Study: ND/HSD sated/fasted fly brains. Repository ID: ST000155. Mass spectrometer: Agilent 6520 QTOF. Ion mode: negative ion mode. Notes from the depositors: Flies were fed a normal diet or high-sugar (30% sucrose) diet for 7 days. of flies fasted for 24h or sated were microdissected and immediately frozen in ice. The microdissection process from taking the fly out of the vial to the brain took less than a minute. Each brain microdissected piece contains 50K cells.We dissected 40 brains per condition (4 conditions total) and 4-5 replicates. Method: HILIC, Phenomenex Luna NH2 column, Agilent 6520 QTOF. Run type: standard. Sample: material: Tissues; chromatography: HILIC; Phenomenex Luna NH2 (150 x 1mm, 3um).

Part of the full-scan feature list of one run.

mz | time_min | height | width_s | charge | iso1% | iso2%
253.023 | 18.53 | 5.1e2 | 8 | - | - | -
247.041 | 18.55 | 7.9e2 | 17 | - | - | -
257.927 | 18.55 | 7.5e2 | 11 | - | - | -
533.810 | 18.55 | 6.2e2 | 17 | - | - | -
318.885 | 18.55 | 5.5e2 | 13 | - | - | -
120.038 | 18.55 | 5.1e2 | 9 | - | - | -
458.826 | 18.55 | 5.0e2 | 20 | - | - | -
257.924 | 18.57 | 7.8e2 | 24 | - | - | -
275.883 | 18.57 | 5.3e2 | 17 | - | - | -
235.925 | 18.58 | 5.7e2 | 25 | - | - | -
186.973 | 18.60 | 7.4e2 | 43 | - | - | -
330.910 | 18.60 | 6.4e2 | 12 | - | - | -
260.915 | 18.60 | 6.3e2 | 5 | - | - | -
253.019 | 18.63 | 6.4e2 | 19 | - | - | -
268.899 | 18.70 | 5.9e2 | 11 | - | - | -
290.907 | 18.70 | 5.6e2 | 12 | - | - | -
435.085 | 18.70 | 4.7e2 | 5 | - | - | -
208.071 | 18.73 | 7.8e2 | 27 | - | - | -
594.773 | 18.75 | 7.0e2 | 22 | - | - | -
353.862 | 18.75 | 6.1e2 | 12 | - | - | -
176.049 | 18.75 | 5.8e2 | 12 | - | - | -
233.059 | 18.78 | 5.7e2 | 6 | - | - | -
209.935 | 18.80 | 7.9e2 | 21 | - | - | -
247.043 | 18.80 | 7.0e2 | 20 | - | - | -
208.069 | 18.80 | 6.3e2 | 22 | - | - | -
330.909 | 18.80 | 4.9e2 | 10 | - | - | -
1031.981 | 18.82 | 5.7e2 | 46 | - | - | -
171.140 | 18.83 | 7.7e2 | 27 | - | - | -
141.016 | 18.83 | 5.1e2 | 9 | - | - | -
605.996 | 18.83 | 4.5e2 | 9 | - | - | -
435.080 | 18.85 | 6.0e2 | 18 | - | - | -
613.784 | 18.90 | 5.6e2 | 12 | - | - | -
195.035 | 18.92 | 5.7e2 | 11 | - | - | -
552.818 | 18.93 | 1.1e3 | 19 | 1 | 50 | -
431.228 | 18.93 | 8.3e2 | 9 | - | - | -
366.987 | 18.93 | 8.2e2 | 10 | - | - | -
159.115 | 18.93 | 6.3e2 | 5 | - | - | -
283.269 | 18.93 | 6.2e2 | 7 | - | - | -
518.850 | 18.95 | 1.1e3 | 19 | 1 | 38 | -
578.816 | 18.95 | 1.1e3 | 24 | 1 | 47 | -
351.013 | 18.95 | 1.0e3 | 10 | - | - | -
612.787 | 18.95 | 7.5e2 | 25 | - | - | -
330.913 | 18.95 | 6.8e2 | 9 | - | - | -
413.824 | 18.95 | 6.6e2 | 46 | - | - | -
250.995 | 18.95 | 5.8e2 | 6 | - | - | -
500.840 | 18.95 | 5.5e2 | 11 | - | - | -
695.271 | 18.95 | 5.2e2 | 6 | - | - | -
502.995 | 18.97 | 8.8e2 | 8 | - | - | -
247.094 | 18.97 | 8.4e2 | 6 | - | - | -
313.057 | 18.97 | 6.7e2 | 6 | - | - | -
315.179 | 18.97 | 6.4e2 | 6 | - | - | -
143.109 | 18.97 | 6.1e2 | 17 | - | - | -
243.062 | 18.97 | 5.6e2 | 6 | - | - | -
150.938 | 18.97 | 5.4e2 | 11 | - | - | -
345.129 | 18.97 | 5.3e2 | 9 | - | - | -
594.776 | 18.98 | 9.4e2 | 11 | - | - | -
176.047 | 18.98 | 7.7e2 | 10 | - | - | -
257.924 | 18.98 | 6.7e2 | 8 | - | - | -
432.833 | 18.98 | 6.1e2 | 7 | - | - | -
147.029 | 18.98 | 5.7e2 | 6 | - | - | -
455.836 | 18.98 | 5.4e2 | 25 | - | - | -
416.871 | 18.98 | 5.3e2 | 24 | - | - | -
415.877 | 19.00 | 6.7e2 | 19 | - | - | -
174.052 | 19.02 | 7.6e2 | 6 | - | - | -
491.801 | 19.02 | 4.6e2 | 6 | - | - | -
350.865 | 19.03 | 8.1e2 | 10 | - | - | -
116.929 | 19.05 | 8.2e2 | 6 | - | - | -
594.783 | 19.08 | 8.0e2 | 12 | - | - | -
968.000 | 19.08 | 6.5e2 | 67 | - | - | -
442.875 | 19.08 | 5.1e2 | 23 | - | - | -
956.975 | 19.13 | 1.1e3 | 132 | - | - | -
337.916 | 19.13 | 1.0e3 | 6 | - | - | -
211.042 | 19.13 | 9.3e2 | 5 | - | - | -
257.943 | 19.13 | 4.9e2 | 6 | - | - | -
466.961 | 19.15 | 1.1e3 | 11 | - | - | -
312.919 | 19.15 | 9.6e2 | 6 | - | - | -
173.093 | 19.15 | 9.3e2 | 10 | - | - | -
116.944 | 19.15 | 8.4e2 | 10 | - | - | -
984.001 | 19.15 | 6.8e2 | 47 | - | - | -
490.814 | 19.15 | 5.9e2 | 13 | - | - | -
186.991 | 19.15 | 5.4e2 | 6 | - | - | -
416.283 | 19.15 | 4.6e2 | 9 | - | - | -
317.999 | 19.18 | 1.1e3 | 8 | - | - | -
132.950 | 19.18 | 8.2e2 | 10 | - | - | -
166.039 | 19.18 | 8.0e2 | 8 | - | - | -
273.897 | 19.18 | 7.6e2 | 7 | - | - | -
115.019 | 19.18 | 7.0e2 | 11 | - | - | -
354.876 | 19.18 | 6.8e2 | 7 | - | - | -
388.984 | 19.18 | 6.4e2 | 11 | - | - | -
116.976 | 19.18 | 6.3e2 | 9 | - | - | -
526.927 | 19.18 | 6.2e2 | 9 | - | - | -
311.920 | 19.18 | 5.8e2 | 10 | - | - | -
319.993 | 19.18 | 5.6e2 | 6 | - | - | -
143.121 | 19.18 | 5.2e2 | 11 | - | - | -
114.947 | 19.18 | 5.1e2 | 5 | - | - | -
285.117 | 19.18 | 4.7e2 | 5 | - | - | -
707.002 | 19.18 | 4.6e2 | 20 | - | - | -
171.155 | 19.20 | 6.9e2 | 9 | - | - | -
338.909 | 19.22 | 9.4e2 | 9 | - | - | -
270.899 | 19.22 | 6.9e2 | 8 | - | - | -
193.071 | 19.22 | 5.1e2 | 8 | - | - | -
255.248 | 19.23 | 1.2e3 | 11 | - | - | -
794.013 | 19.23 | 9.2e2 | 6 | - | - | -
171.019 | 19.23 | 7.0e2 | 7 | - | - | -
807.994 | 19.23 | 5.9e2 | 23 | - | - | -
440.886 | 19.23 | 5.5e2 | 11 | - | - | -
544.936 | 19.23 | 4.9e2 | 10 | - | - | -
371.878 | 19.25 | 7.2e2 | 11 | - | - | -
141.030 | 19.25 | 5.1e2 | 8 | - | - | -
353.871 | 19.27 | 5.5e2 | 6 | - | - | -
594.969 | 19.27 | 5.2e2 | 6 | - | - | -
347.013 | 19.28 | 7.7e2 | 9 | - | - | -
414.986 | 19.28 | 5.2e2 | 4 | - | - | -
558.948 | 19.28 | 4.6e2 | 7 | - | - | -
480.973 | 19.30 | 8.9e2 | 8 | - | - | -
516.994 | 19.30 | 7.5e2 | 6 | - | - | -
577.817 | 19.30 | 4.5e2 | 19 | - | - | -
372.869 | 19.32 | 8.7e2 | 4 | - | - | -
114.935 | 19.32 | 7.3e2 | 9 | - | - | -
535.809 | 19.32 | 7.0e2 | 13 | - | - | -
578.820 | 19.32 | 6.9e2 | 34 | - | - | -
74.028 | 19.32 | 5.4e2 | 5 | - | - | -
552.815 | 19.32 | 5.2e2 | 18 | - | - | -
475.843 | 19.33 | 1.1e3 | 24 | - | - | -
440.878 | 19.33 | 6.0e2 | 4 | - | - | -
208.071 | 19.33 | 5.0e2 | 5 | - | - | -
177.047 | 19.33 | 4.8e2 | 8 | - | - | -
176.048 | 19.35 | 9.2e2 | 13 | - | - | -
292.087 | 19.35 | 8.6e2 | 10 | - | - | -
349.905 | 19.37 | 1.1e3 | 9 | - | - | -
334.863 | 19.37 | 9.3e2 | 5 | - | - | -
173.076 | 19.37 | 6.3e2 | 6 | - | - | -
415.874 | 19.37 | 6.1e2 | 5 | - | - | -
458.830 | 19.37 | 5.8e2 | 9 | - | - | -
192.912 | 19.38 | 1.0e3 | 7 | - | - | -
538.961 | 19.38 | 8.1e2 | 8 | - | - | -
518.849 | 19.38 | 7.3e2 | 23 | - | - | -
452.878 | 19.38 | 7.1e2 | 5 | - | - | -
331.896 | 19.38 | 7.0e2 | 8 | - | - | -
193.059 | 19.38 | 5.4e2 | 7 | - | - | -
428.879 | 19.40 | 1.0e3 | 5 | - | - | -
192.908 | 19.40 | 9.9e2 | 19 | - | - | -
332.892 | 19.40 | 8.9e2 | 10 | - | - | -
807.986 | 19.40 | 8.5e2 | 11 | - | - | -
312.985 | 19.40 | 7.4e2 | 11 | - | - | -
416.870 | 19.40 | 6.1e2 | 13 | - | - | -
434.869 | 19.40 | 5.9e2 | 7 | - | - | -
488.960 | 19.40 | 5.9e2 | 9 | - | - | -
137.936 | 19.40 | 5.4e2 | 19 | - | - | -
395.867 | 19.42 | 1.2e3 | 20 | - | - | -
150.939 | 19.42 | 1.0e3 | 9 | - | - | -
214.916 | 19.42 | 8.9e2 | 21 | - | - | -
354.857 | 19.42 | 8.5e2 | 20 | - | - | -
257.929 | 19.42 | 7.8e2 | 22 | - | - | -
143.109 | 19.42 | 5.9e2 | 10 | - | - | -
285.049 | 19.42 | 5.9e2 | 6 | - | - | -
519.852 | 19.42 | 5.3e2 | 7 | - | - | -
416.267 | 19.42 | 5.3e2 | 33 | - | - | -
504.858 | 19.43 | 1.1e3 | 8 | - | - | -
176.045 | 19.43 | 8.7e2 | 31 | - | - | -
427.881 | 19.43 | 8.5e2 | 10 | - | - | -
259.924 | 19.43 | 7.8e2 | 9 | - | - | -
195.033 | 19.43 | 6.2e2 | 10 | - | - | -
486.847 | 19.43 | 6.2e2 | 7 | - | - | -
318.889 | 19.43 | 5.5e2 | 11 | - | - | -
260.924 | 19.43 | 5.3e2 | 12 | - | - | -
174.059 | 19.43 | 4.7e2 | 15 | - | - | -
311.904 | 19.45 | 1.0e3 | 16 | - | - | -
198.959 | 19.45 | 8.6e2 | 10 | - | - | -
353.861 | 19.45 | 7.2e2 | 17 | - | - | -
438.964 | 19.45 | 6.9e2 | 13 | - | - | -
306.074 | 19.45 | 5.4e2 | 6 | - | - | -
115.079 | 19.45 | 5.0e2 | 29 | - | - | -
314.906 | 19.45 | 4.9e2 | 10 | - | - | -
238.982 | 19.45 | 4.8e2 | 6 | - | - | -
414.874 | 19.47 | 1.1e3 | 10 | - | - | -
132.937 | 19.47 | 8.6e2 | 10 | - | - | -
188.980 | 19.47 | 5.7e2 | 9 | - | - | -
388.969 | 19.47 | 5.3e2 | 22 | - | - | -
287.953 | 19.48 | 1.2e3 | 14 | - | - | -
444.903 | 19.50 | 1.1e3 | 9 | 1 | 34 | -
365.935 | 19.50 | 8.9e2 | 5 | - | - | -
198.954 | 19.50 | 7.7e2 | 9 | - | - | -
88.989 | 19.52 | 9.3e2 | 8 | - | - | -
340.930 | 19.53 | 1.0e3 | 9 | - | - | -
270.943 | 19.55 | 9.4e2 | 7 | - | - | -
395.873 | 19.55 | 8.5e2 | 9 | - | - | -
442.863 | 19.55 | 6.9e2 | 15 | - | - | -
418.908 | 19.57 | 7.7e2 | 10 | - | - | -
171.067 | 19.57 | 6.1e2 | 9 | - | - | -
456.832 | 19.58 | 1.1e3 | 23 | 1 | 36 | -
476.841 | 19.58 | 9.4e2 | 29 | - | - | -
283.265 | 19.58 | 8.2e2 | 31 | - | - | -
114.930 | 19.58 | 6.7e2 | 8 | - | - | -
285.047 | 19.58 | 4.5e2 | 8 | - | - | -
214.913 | 19.60 | 9.2e2 | 8 | - | - | -
338.896 | 19.60 | 8.7e2 | 14 | - | - | -
384.833 | 19.60 | 7.4e2 | 7 | - | - | -
237.871 | 19.60 | 7.1e2 | 8 | - | - | -
430.835 | 19.62 | 1.1e3 | 9 | - | - | -
240.871 | 19.62 | 9.3e2 | 15 | - | - | -
176.895 | 19.62 | 8.6e2 | 8 | - | - | -
473.844 | 19.62 | 7.6e2 | 15 | - | - | -
388.832 | 19.62 | 6.5e2 | 14 | - | - | -
238.870 | 19.62 | 5.8e2 | 7 | - | - | -
259.923 | 19.62 | 5.0e2 | 10 | - | - | -
253.025 | 19.62 | 5.0e2 | 6 | - | - | -
260.919 | 19.62 | 4.5e2 | 9 | - | - | -
176.049 | 19.63 | 6.6e2 | 10 | - | - | -
171.140 | 19.63 | 6.4e2 | 25 | - | - | -
173.076 | 19.63 | 5.6e2 | 13 | - | - | -
1031.980 | 19.63 | 5.5e2 | 29 | - | - | -
318.872 | 19.63 | 5.5e2 | 9 | - | - | -
239.870 | 19.63 | 5.2e2 | 6 | - | - | -
386.830 | 19.65 | 6.9e2 | 11 | - | - | -
116.963 | 19.67 | 6.7e2 | 20 | - | - | -
143.110 | 19.67 | 6.4e2 | 13 | - | - | -
421.039 | 19.68 | 8.8e2 | 7 | - | - | -
576.997 | 19.68 | 8.1e2 | 7 | - | - | -
690.990 | 19.68 | 6.1e2 | 8 | - | - | -
257.924 | 19.68 | 5.9e2 | 10 | - | - | -
306.075 | 19.68 | 5.2e2 | 11 | - | - | -
672.982 | 19.70 | 9.1e2 | 7 | - | - | -
285.096 | 19.70 | 6.5e2 | 12 | - | - | -
265.041 | 19.70 | 4.9e2 | 4 | - | - | -
613.017 | 19.72 | 8.3e2 | 8 | - | - | -
416.960 | 19.72 | 7.0e2 | 11 | - | - | -
363.080 | 19.72 | 5.9e2 | 6 | - | - | -
399.032 | 19.72 | 5.3e2 | 9 | - | - | -
152.930 | 19.73 | 6.4e2 | 10 | - | - | -
210.915 | 19.78 | 8.2e2 | 11 | - | - | -
116.928 | 19.82 | 5.3e2 | 16 | - | - | -
248.973 | 19.83 | 8.5e2 | 20 | - | - | -
310.898 | 19.83 | 4.6e2 | 10 | - | - | -
1086.022 | 19.85 | 6.1e2 | 23 | - | - | -
706.999 | 19.85 | 5.1e2 | 10 | - | - | -
376.942 | 19.87 | 5.2e2 | 9 | - | - | -
150.935 | 19.90 | 7.1e2 | 6 | - | - | -
122.134 | 19.90 | 4.8e2 | 24 | - | - | -
432.825 | 19.92 | 5.7e2 | 21 | - | - | -
369.002 | 19.93 | 1.1e3 | 14 | - | - | -
210.912 | 19.93 | 1.1e3 | 11 | - | - | -
450.834 | 19.95 | 5.9e2 | 10 | - | - | -
240.869 | 19.95 | 4.6e2 | 10 | - | - | -
605.992 | 19.97 | 5.6e2 | 12 | - | - | -
114.930 | 19.98 | 5.4e2 | 24 | - | - | -
983.989 | 20.05 | 4.7e2 | 7 | - | - | -
997.007 | 20.07 | 4.7e2 | 7 | - | - | -
270.882 | 20.08 | 5.6e2 | 6 | - | - | -
248.975 | 20.12 | 5.7e2 | 8 | - | - | -
285.099 | 20.13 | 5.5e2 | 29 | - | - | -
1062.021 | 20.13 | 5.3e2 | 16 | - | - | -
494.936 | 20.17 | 5.1e2 | 7 | - | - | -
283.263 | 20.20 | 6.9e2 | 33 | - | - | -
313.888 | 20.20 | 4.9e2 | 7 | - | - | -
171.140 | 20.23 | 7.1e2 | 24 | - | - | -
120.038 | 20.23 | 5.1e2 | 11 | - | - | -
252.924 | 20.25 | 1.2e3 | 24 | - | - | -
150.936 | 20.25 | 7.4e2 | 21 | - | - | -
137.937 | 20.25 | 6.1e2 | 11 | - | - | -
390.866 | 20.27 | 1.1e3 | 65 | 1 | 39 | -
807.989 | 20.27 | 8.1e2 | 39 | - | - | -
408.881 | 20.27 | 7.8e2 | 6 | - | - | -
311.901 | 20.28 | 5.9e2 | 10 | - | - | -
535.805 | 20.30 | 6.3e2 | 10 | - | - | -
138.936 | 20.30 | 5.4e2 | 6 | - | - | -
412.821 | 20.32 | 7.5e2 | 18 | - | - | -
432.832 | 20.32 | 7.0e2 | 9 | - | - | -
116.963 | 20.32 | 6.3e2 | 25 | - | - | -
353.860 | 20.33 | 5.0e2 | 10 | - | - | -
330.903 | 20.35 | 9.4e2 | 108 | - | - | -
416.961 | 20.40 | 1.2e3 | 73 | - | - | -
398.867 | 20.40 | 8.6e2 | 13 | - | - | -
611.145 | 20.43 | 9.1e2 | 10 | - | - | -
476.838 | 20.43 | 7.4e2 | 34 | - | - | -
257.924 | 20.43 | 7.2e2 | 24 | - | - | -
395.868 | 20.43 | 5.8e2 | 26 | - | - | -
285.104 | 20.43 | 5.4e2 | 13 | - | - | -
196.905 | 20.45 | 1.2e3 | 23 | - | - | -
428.836 | 20.45 | 1.0e3 | 18 | - | - | -
176.046 | 20.45 | 8.9e2 | 34 | - | - | -
186.974 | 20.45 | 8.4e2 | 5 | - | - | -
351.857 | 20.45 | 6.5e2 | 8 | - | - | -
285.047 | 20.45 | 6.0e2 | 18 | - | - | -
337.898 | 20.47 | 1.2e3 | 28 | - | - | -
116.960 | 20.47 | 9.1e2 | 14 | - | - | -
1015.993 | 20.47 | 4.9e2 | 17 | - | - | -
353.855 | 20.47 | 4.7e2 | 5 | - | - | -
255.233 | 20.48 | 1.2e3 | 76 | - | - | -
329.029 | 20.48 | 8.8e2 | 9 | - | - | -
456.835 | 20.48 | 7.6e2 | 12 | - | - | -
414.872 | 20.48 | 7.0e2 | 14 | - | - | -
248.971 | 20.48 | 6.7e2 | 19 | - | - | -
536.807 | 20.48 | 4.9e2 | 19 | - | - | -
318.886 | 20.48 | 4.9e2 | 6 | - | - | -
253.020 | 20.48 | 4.6e2 | 16 | - | - | -
233.926 | 20.50 | 1.1e3 | 13 | - | - | -
338.899 | 20.50 | 9.8e2 | 15 | - | - | -
354.856 | 20.50 | 7.7e2 | 16 | - | - | -
214.914 | 20.50 | 6.8e2 | 28 | - | - | -
984.001 | 20.50 | 6.0e2 | 13 | - | - | -
473.845 | 20.50 | 5.9e2 | 14 | - | - | -
366.883 | 20.50 | 5.3e2 | 6 | - | - | -
171.140 | 20.50 | 5.3e2 | 21 | - | - | -
181.015 | 20.52 | 1.1e3 | 10 | - | - | -
152.931 | 20.52 | 6.0e2 | 16 | - | - | -
137.025 | 20.53 | 8.6e2 | 11 | - | - | -
432.828 | 20.53 | 6.2e2 | 17 | - | - | -
314.891 | 20.53 | 4.6e2 | 11 | - | - | -
193.053 | 20.55 | 5.1e2 | 22 | - | - | -
176.043 | 20.58 | 9.5e2 | 10 | - | - | -
195.907 | 20.62 | 5.2e2 | 8 | - | - | -
193.056 | 20.62 | 4.6e2 | 19 | - | - | -
456.837 | 20.65 | 6.2e2 | 9 | - | - | -
143.108 | 20.67 | 7.6e2 | 6 | - | - | -
354.851 | 20.67 | 6.7e2 | 16 | - | - | -
259.922 | 20.67 | 4.6e2 | 23 | - | - | -
350.864 | 20.68 | 6.7e2 | 9 | - | - | -
535.805 | 20.70 | 8.0e2 | 30 | - | - | -
456.830 | 20.70 | 7.7e2 | 17 | - | - | -
983.997 | 20.70 | 5.0e2 | 7 | - | - | -
494.940 | 20.72 | 9.6e2 | 73 | - | - | -
252.922 | 20.72 | 8.6e2 | 11 | - | - | -
475.846 | 20.73 | 7.4e2 | 10 | - | - | -
214.916 | 20.77 | 6.9e2 | 15 | - | - | -
552.819 | 20.77 | 6.1e2 | 10 | - | - | -
335.903 | 20.78 | 1.2e3 | 27 | - | - | -
208.070 | 20.78 | 7.2e2 | 9 | - | - | -
255.233 | 20.80 | 9.8e2 | 9 | - | - | -
350.856 | 20.80 | 6.7e2 | 22 | - | - | -
283.264 | 20.80 | 6.5e2 | 42 | - | - | -
431.835 | 20.80 | 4.8e2 | 29 | - | - | -
490.802 | 20.82 | 8.5e2 | 38 | - | - | -
138.939 | 20.82 | 6.3e2 | 14 | - | - | -
594.776 | 20.82 | 6.2e2 | 22 | - | - | -
287.912 | 20.82 | 5.6e2 | 29 | - | - | -
329.033 | 20.83 | 6.0e2 | 6 | - | - | -
552.808 | 20.83 | 5.1e2 | 23 | - | - | -
306.076 | 20.85 | 6.8e2 | 51 | - | - | -
476.842 | 20.90 | 9.3e2 | 17 | - | - | -
432.830 | 20.95 | 7.0e2 | 37 | - | - | -
1031.979 | 20.95 | 5.2e2 | 33 | - | - | -
212.911 | 20.97 | 6.1e2 | 60 | - | - | -
605.996 | 20.97 | 5.2e2 | 8 | - | - | -
354.857 | 20.98 | 5.6e2 | 14 | - | - | -
196.905 | 21.02 | 8.2e2 | 21 | - | - | -
114.927 | 21.02 | 7.7e2 | 10 | - | - | -
181.013 | 21.02 | 6.3e2 | 10 | - | - | -
193.054 | 21.02 | 5.0e2 | 5 | - | - | -
272.881 | 21.03 | 1.2e3 | 53 | - | - | -
194.934 | 21.03 | 1.1e3 | 17 | - | - | -
192.904 | 21.03 | 1.0e3 | 61 | - | - | -
395.868 | 21.03 | 9.6e2 | 75 | - | - | -
173.078 | 21.03 | 9.2e2 | 68 | - | - | -
214.913 | 21.03 | 7.7e2 | 10 | - | - | -
259.919 | 21.03 | 7.3e2 | 10 | - | - | -
248.971 | 21.03 | 6.7e2 | 7 | - | - | -
208.071 | 21.03 | 6.5e2 | 7 | - | - | -
171.139 | 21.03 | 5.9e2 | 16 | - | - | -
536.805 | 21.03 | 5.8e2 | 38 | - | - | -
490.800 | 21.05 | 1.1e3 | 66 | 1 | 49 | 39
255.233 | 21.05 | 9.8e2 | 32 | - | - | -
476.836 | 21.05 | 9.1e2 | 24 | - | - | -
371.869 | 21.05 | 8.7e2 | 50 | - | - | -
1015.983 | 21.05 | 8.3e2 | 58 | - | - | -
59.015 | 21.05 | 7.4e2 | 8 | - | - | -
329.029 | 21.05 | 6.9e2 | 33 | - | - | -
1062.020 | 21.05 | 6.8e2 | 19 | - | - | -
984.002 | 21.05 | 6.3e2 | 14 | - | - | -
285.045 | 21.05 | 6.0e2 | 9 | - | - | -
285.100 | 21.05 | 5.9e2 | 6 | - | - | -
533.809 | 21.05 | 5.7e2 | 19 | - | - | -
195.907 | 21.05 | 5.7e2 | 11 | - | - | -
155.060 | 21.05 | 5.0e2 | 42 | - | - | -
312.984 | 21.05 | 4.7e2 | 7 | - | - | -
408.877 | 21.05 | 4.7e2 | 16 | - | - | -
270.881 | 21.07 | 1.2e3 | 19 | - | - | -
123.035 | 21.07 | 5.3e2 | 23 | - | - | -
518.843 | 21.07 | 4.8e2 | 5 | - | - | -
137.937 | 21.08 | 9.3e2 | 12 | - | - | -
137.024 | 21.08 | 7.8e2 | 14 | - | - | -
366.886 | 21.12 | 9.4e2 | 29 | - | - | -
354.854 | 21.12 | 6.4e2 | 26 | - | - | -
174.059 | 21.13 | 6.0e2 | 12 | - | - | -
186.978 | 21.15 | 8.2e2 | 22 | - | - | -
983.989 | 21.15 | 5.9e2 | 26 | - | - | -
311.902 | 21.17 | 1.1e3 | 47 | - | - | -
552.819 | 21.17 | 6.1e2 | 17 | - | - | -
285.049 | 21.17 | 5.7e2 | 13 | - | - | -
253.018 | 21.18 | 4.7e2 | 9 | - | - | -
1030.012 | 21.20 | 9.4e2 | 196 | - | - | -
881.025 | 21.20 | 5.7e2 | 10 | - | - | -
350.861 | 21.25 | 6.1e2 | 27 | - | - | -
518.851 | 21.25 | 4.8e2 | 14 | - | - | -
212.913 | 21.27 | 7.1e2 | 28 | - | - | -
208.070 | 21.27 | 6.1e2 | 9 | - | - | -
550.764 | 21.28 | 6.8e2 | 41 | - | - | -
270.931 | 21.28 | 5.0e2 | 9 | - | - | -
257.925 | 21.30 | 8.5e2 | 29 | - | - | -
354.859 | 21.30 | 7.7e2 | 16 | - | - | -
